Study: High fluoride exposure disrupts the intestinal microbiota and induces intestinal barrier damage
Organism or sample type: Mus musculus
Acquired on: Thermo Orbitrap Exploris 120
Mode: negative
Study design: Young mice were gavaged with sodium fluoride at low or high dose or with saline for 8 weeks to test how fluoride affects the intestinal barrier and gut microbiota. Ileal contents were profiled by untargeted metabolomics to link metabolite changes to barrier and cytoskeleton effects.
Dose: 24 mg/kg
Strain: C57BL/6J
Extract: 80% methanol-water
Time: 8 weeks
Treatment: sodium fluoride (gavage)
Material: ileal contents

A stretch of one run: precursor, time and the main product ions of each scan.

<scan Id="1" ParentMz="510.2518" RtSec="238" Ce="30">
<mz>56.696 510.251</mz>
<y>43 999</y>
</scan>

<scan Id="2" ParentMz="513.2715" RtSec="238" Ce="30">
<mz>56.920 57.031 94.857 139.063 513.271</mz>
<y>39 37 7 7 999</y>
</scan>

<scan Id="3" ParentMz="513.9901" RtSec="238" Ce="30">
<mz>514.080 514.282 514.443 514.483</mz>
<y>7 999 7 7</y>
</scan>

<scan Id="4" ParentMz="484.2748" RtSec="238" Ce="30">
<mz>78.959 152.996 171.006 392.192 484.273</mz>
<y>16 12 31 19 999</y>
</scan>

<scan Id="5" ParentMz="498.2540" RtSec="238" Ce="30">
<mz>80.965 498.251</mz>
<y>9 999</y>
</scan>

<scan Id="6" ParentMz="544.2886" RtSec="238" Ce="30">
<mz>96.960 124.008 510.921 526.250 528.262 544.288</mz>
<y>7 10 7 15 11 999</y>
</scan>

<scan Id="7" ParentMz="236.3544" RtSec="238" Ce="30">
<mz>50.422 58.618 80.965 89.245 96.960 196.029</mz>
<y>322 313 999 370 582 478</y>
</scan>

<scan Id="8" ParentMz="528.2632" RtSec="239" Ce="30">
<mz>122.975 528.262</mz>
<y>6 999</y>
</scan>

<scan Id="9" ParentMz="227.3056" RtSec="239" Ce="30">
<mz>53.272 59.479 67.497 72.670 74.206 79.957 80.965 86.602 188.031</mz>
<y>260 323 251 275 293 979 386 261 999</y>
</scan>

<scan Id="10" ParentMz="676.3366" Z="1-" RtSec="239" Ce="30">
<mz>676.030 676.091 676.333 676.569 676.639</mz>
<y>7 6 999 5 7</y>
</scan>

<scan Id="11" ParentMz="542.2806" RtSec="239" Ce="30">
<mz>60.254 542.278</mz>
<y>41 999</y>
</scan>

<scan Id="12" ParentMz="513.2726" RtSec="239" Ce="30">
<mz>56.920 57.031 76.896 80.080 513.271</mz>
<y>43 39 9 9 999</y>
</scan>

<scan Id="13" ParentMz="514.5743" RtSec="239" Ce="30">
<mz>514.080 514.126 514.282 514.443 514.484</mz>
<y>6 5 999 6 8</y>
</scan>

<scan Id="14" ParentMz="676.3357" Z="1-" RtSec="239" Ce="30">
<mz>75.150 75.261 676.335</mz>
<y>43 105 999</y>
</scan>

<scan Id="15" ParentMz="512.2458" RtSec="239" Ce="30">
<mz>56.920</mz>
<y>999</y>
</scan>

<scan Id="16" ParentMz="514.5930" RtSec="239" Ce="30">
<mz>514.079 514.282 514.442 514.482</mz>
<y>7 999 7 8</y>
</scan>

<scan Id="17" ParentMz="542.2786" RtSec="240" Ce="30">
<mz>60.254 542.278</mz>
<y>41 999</y>
</scan>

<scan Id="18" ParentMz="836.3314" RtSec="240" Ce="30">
<mz>321.043 514.282 515.286</mz>
<y>633 999 76</y>
</scan>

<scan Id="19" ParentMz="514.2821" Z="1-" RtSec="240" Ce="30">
<mz>57.144 514.282</mz>
<y>43 999</y>
</scan>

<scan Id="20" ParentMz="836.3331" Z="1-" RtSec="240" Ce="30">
<mz>321.043 514.282 515.286</mz>
<y>644 999 79</y>
</scan>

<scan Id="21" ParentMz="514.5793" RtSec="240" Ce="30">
<mz>514.080 514.282 514.443 514.483</mz>
<y>7 999 7 8</y>
</scan>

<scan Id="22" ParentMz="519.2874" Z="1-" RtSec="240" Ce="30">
<mz>518.288 519.084 519.289 519.491</mz>
<y>474 6 999 5</y>
</scan>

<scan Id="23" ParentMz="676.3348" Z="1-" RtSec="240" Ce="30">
<mz>514.283 515.284 525.309 536.410</mz>
<y>388 999 370 401</y>
</scan>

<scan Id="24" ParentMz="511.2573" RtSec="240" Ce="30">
<mz>56.919 511.254</mz>
<y>75 999</y>
</scan>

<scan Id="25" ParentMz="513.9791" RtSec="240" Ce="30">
<mz>57.144</mz>
<y>999</y>
</scan>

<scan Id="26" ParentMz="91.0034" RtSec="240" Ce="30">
<mz>44.998</mz>
<y>999</y>
</scan>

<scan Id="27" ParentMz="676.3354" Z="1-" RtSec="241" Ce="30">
<mz>89.877 314.381 394.233 515.283 590.522 609.363</mz>
<y>309 304 383 999 353 348</y>
</scan>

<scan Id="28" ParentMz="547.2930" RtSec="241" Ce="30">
<mz>60.811 547.291</mz>
<y>41 999</y>
</scan>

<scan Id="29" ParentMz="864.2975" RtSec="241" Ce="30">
<mz>269.045 349.001 514.283 515.287</mz>
<y>514 999 789 66</y>
</scan>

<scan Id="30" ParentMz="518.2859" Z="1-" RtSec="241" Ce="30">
<mz>517.286 518.080 518.287 518.491</mz>
<y>499 7 999 6</y>
</scan>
